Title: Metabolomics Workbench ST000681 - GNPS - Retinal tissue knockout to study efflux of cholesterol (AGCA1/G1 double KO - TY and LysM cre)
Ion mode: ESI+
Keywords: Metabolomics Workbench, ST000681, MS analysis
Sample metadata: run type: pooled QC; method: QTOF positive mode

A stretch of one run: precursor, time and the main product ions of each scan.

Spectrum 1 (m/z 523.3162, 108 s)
- (104.1075, 19)
- (105.1107, 6)
- (124.9999, 6)
- (184.0734, 100)
- (185.0761, 31)
- (339.2906, 5)
- (340.2937, 6)
- (480.3443, 21)
- (505.3497, 58)
- (521.6941, 6)

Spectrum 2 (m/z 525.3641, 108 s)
- (124.9994, 2)
- (184.0727, 37)
- (185.0757, 12)
- (186.0771, 5)
- (340.2942, 3)
- (505.3497, 17)
- (507.3537, 5)
- (523.3605, 100)
- (525.3646, 75)

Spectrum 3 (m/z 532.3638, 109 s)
- (104.1074, 5)
- (146.9811, 14)
- (327.2888, 22)
- (473.2652, 100)
- (505.3514, 2)
- (507.3536, 3)
- (523.3607, 10)
- (525.3647, 34)

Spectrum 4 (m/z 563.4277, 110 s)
- (124.9993, 4)
- (184.0729, 70)
- (339.2506, 23)
- (445.2737, 2)
- (504.3468, 24)
- (522.3585, 100)
- (563.4305, 72)

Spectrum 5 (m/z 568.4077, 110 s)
- (184.0732, 22)
- (339.2519, 17)
- (492.3464, 5)
- (504.3451, 6)
- (510.3570, 100)
- (522.3572, 28)
- (563.4323, 54)
- (568.4101, 15)

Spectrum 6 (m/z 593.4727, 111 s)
- (184.0725, 13)
- (373.2336, 6)
- (510.3555, 32)
- (557.4558, 7)
- (558.4662, 8)
- (563.4294, 9)
- (572.3724, 100)
- (572.4663, 42)
- (575.4719, 9)
- (593.4780, 13)

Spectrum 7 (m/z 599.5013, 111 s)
- (59.0626, 28)
- (319.1961, 44)
- (337.2038, 100)
- (510.3588, 37)
- (557.4596, 21)
- (572.3716, 100)
- (572.4644, 39)
- (575.4692, 30)
- (593.3798, 49)
- (593.4768, 32)

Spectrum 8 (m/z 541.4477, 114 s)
- (125.0002, 5)
- (184.0727, 73)
- (219.1733, 4)
- (327.2901, 8)
- (433.2743, 3)
- (483.3623, 14)
- (492.3444, 27)
- (505.4246, 3)
- (510.3558, 100)
- (523.4374, 6)

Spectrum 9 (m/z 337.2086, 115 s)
- (59.0626, 47)
- (149.0240, 5)
- (151.0947, 4)
- (205.0867, 2)
- (301.1415, 50)
- (313.1432, 4)
- (320.2886, 4)
- (325.2121, 100)
- (337.2069, 5)

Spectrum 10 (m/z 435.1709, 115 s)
- (117.0069, 5)
- (165.0292, 7)
- (183.0401, 12)
- (229.0025, 25)
- (301.1411, 57)
- (325.2100, 100)
- (337.1690, 7)
- (337.2069, 8)
- (337.2288, 5)
- (435.1730, 30)

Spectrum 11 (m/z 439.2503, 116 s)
- (135.0806, 14)
- (229.0019, 35)
- (301.1410, 58)
- (319.1946, 33)
- (325.2117, 100)
- (337.2060, 71)
- (379.2149, 20)
- (435.1684, 64)
- (435.3518, 15)
- (439.2525, 39)

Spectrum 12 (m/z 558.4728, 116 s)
- (281.2465, 16)
- (299.2591, 28)
- (317.2695, 23)
- (325.2098, 7)
- (337.2071, 10)
- (445.2708, 61)
- (504.3421, 100)
- (505.4248, 6)
- (523.4386, 15)
- (541.4434, 7)

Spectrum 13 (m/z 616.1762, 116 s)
- (133.0849, 7)
- (177.1107, 6)
- (371.2289, 40)
- (417.2598, 4)
- (511.2785, 7)
- (512.3588, 4)
- (553.4305, 5)
- (570.3527, 11)
- (570.4590, 100)
- (616.1796, 17)

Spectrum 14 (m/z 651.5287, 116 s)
- (59.0620, 10)
- (371.2286, 22)
- (416.2544, 3)
- (417.2692, 6)
- (511.2796, 5)
- (570.3571, 6)
- (570.4605, 79)
- (616.1801, 28)
- (616.4773, 100)
- (651.5317, 19)

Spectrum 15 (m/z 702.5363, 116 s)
- (133.0859, 5)
- (371.2248, 20)
- (417.2684, 7)
- (570.3571, 7)
- (570.4573, 88)
- (616.1763, 27)
- (616.4760, 100)
- (651.3337, 7)
- (651.5338, 33)
- (702.5356, 76)

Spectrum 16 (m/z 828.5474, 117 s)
- (371.2305, 7)
- (503.3018, 4)
- (570.3572, 5)
- (570.4587, 28)
- (616.1803, 10)
- (616.4750, 38)
- (651.5327, 13)
- (685.5062, 2)
- (702.5372, 51)
- (828.5452, 100)

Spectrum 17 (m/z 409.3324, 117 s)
- (71.0858, 5)
- (149.0232, 86)
- (151.0744, 5)
- (165.0905, 4)
- (230.2497, 4)
- (256.2641, 35)
- (299.2565, 11)
- (316.1879, 6)
- (316.2852, 100)
- (409.3314, 40)

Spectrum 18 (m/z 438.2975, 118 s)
- (133.0849, 20)
- (149.0230, 28)
- (239.1465, 63)
- (256.2652, 25)
- (266.2805, 22)
- (284.2953, 16)
- (316.2846, 78)
- (409.3311, 43)
- (421.3549, 22)
- (438.2994, 100)

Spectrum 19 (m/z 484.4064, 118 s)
- (133.0865, 18)
- (239.1497, 57)
- (266.2859, 42)
- (284.1794, 20)
- (316.2829, 58)
- (409.3300, 34)
- (421.3517, 24)
- (438.2997, 100)
- (438.3807, 39)
- (484.4077, 91)

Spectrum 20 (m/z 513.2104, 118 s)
- (184.0737, 30)
- (239.1493, 38)
- (266.2848, 34)
- (316.2820, 35)
- (438.2989, 93)
- (438.3762, 35)
- (457.1536, 73)
- (484.3662, 71)
- (484.4085, 100)
- (513.2130, 33)

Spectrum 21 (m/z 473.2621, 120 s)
- (59.0624, 27)
- (147.1157, 6)
- (159.0204, 6)
- (285.2218, 4)
- (297.1308, 5)
- (303.1497, 5)
- (303.2321, 29)
- (353.1907, 100)
- (353.2787, 6)
- (353.3085, 6)

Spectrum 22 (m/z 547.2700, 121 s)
- (59.0624, 23)
- (377.0945, 2)
- (433.1501, 2)
- (471.2849, 14)
- (489.2098, 2)
- (491.2107, 1)
- (508.3787, 31)
- (516.3688, 4)
- (530.3604, 22)
- (547.2704, 100)

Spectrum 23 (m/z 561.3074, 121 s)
- (59.0620, 4)
- (471.2852, 8)
- (508.3780, 18)
- (516.3680, 2)
- (530.3582, 13)
- (547.2708, 100)
- (547.3652, 11)
- (561.3091, 22)

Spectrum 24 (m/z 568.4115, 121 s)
- (184.0724, 15)
- (471.2823, 6)
- (508.3778, 16)
- (510.3568, 89)
- (530.3558, 12)
- (547.2675, 100)
- (547.3539, 10)
- (561.3079, 49)
- (561.4109, 25)
- (568.4134, 17)

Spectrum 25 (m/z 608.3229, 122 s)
- (184.0731, 10)
- (510.3525, 100)
- (530.3627, 6)
- (547.2712, 48)
- (561.3088, 21)
- (561.4131, 13)
- (568.2414, 18)
- (568.4014, 14)
- (591.4619, 7)
- (608.3287, 58)

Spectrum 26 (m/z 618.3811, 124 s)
- (88.1124, 20)
- (531.2739, 2)
- (589.3279, 33)
- (616.4074, 1)
- (618.3781, 100)

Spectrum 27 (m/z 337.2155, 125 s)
- (59.0629, 100)
- (149.1317, 4)
- (174.9889, 4)
- (191.1782, 58)
- (252.9970, 2)
- (289.2517, 19)
- (328.9964, 4)
- (329.1573, 8)
- (329.1916, 18)
- (329.2469, 90)

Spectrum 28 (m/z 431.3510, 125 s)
- (149.1330, 6)
- (191.1807, 55)
- (271.2419, 5)
- (289.2560, 18)
- (329.0050, 5)
- (329.1965, 22)
- (329.2440, 100)
- (337.2118, 14)
- (337.2805, 6)
- (431.3461, 6)

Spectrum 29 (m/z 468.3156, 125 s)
- (191.1812, 19)
- (279.2353, 22)
- (283.1746, 17)
- (329.2435, 55)
- (403.3567, 100)
- (413.3420, 62)
- (415.3563, 20)
- (431.3536, 70)
- (449.3687, 69)
- (466.3929, 30)

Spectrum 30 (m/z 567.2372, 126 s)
- (59.0622, 12)
- (184.0730, 37)
- (455.1360, 81)
- (473.1453, 5)
- (496.3385, 11)
- (506.3624, 6)
- (511.1971, 55)
- (524.3713, 100)
- (552.4019, 11)
- (567.2411, 22)
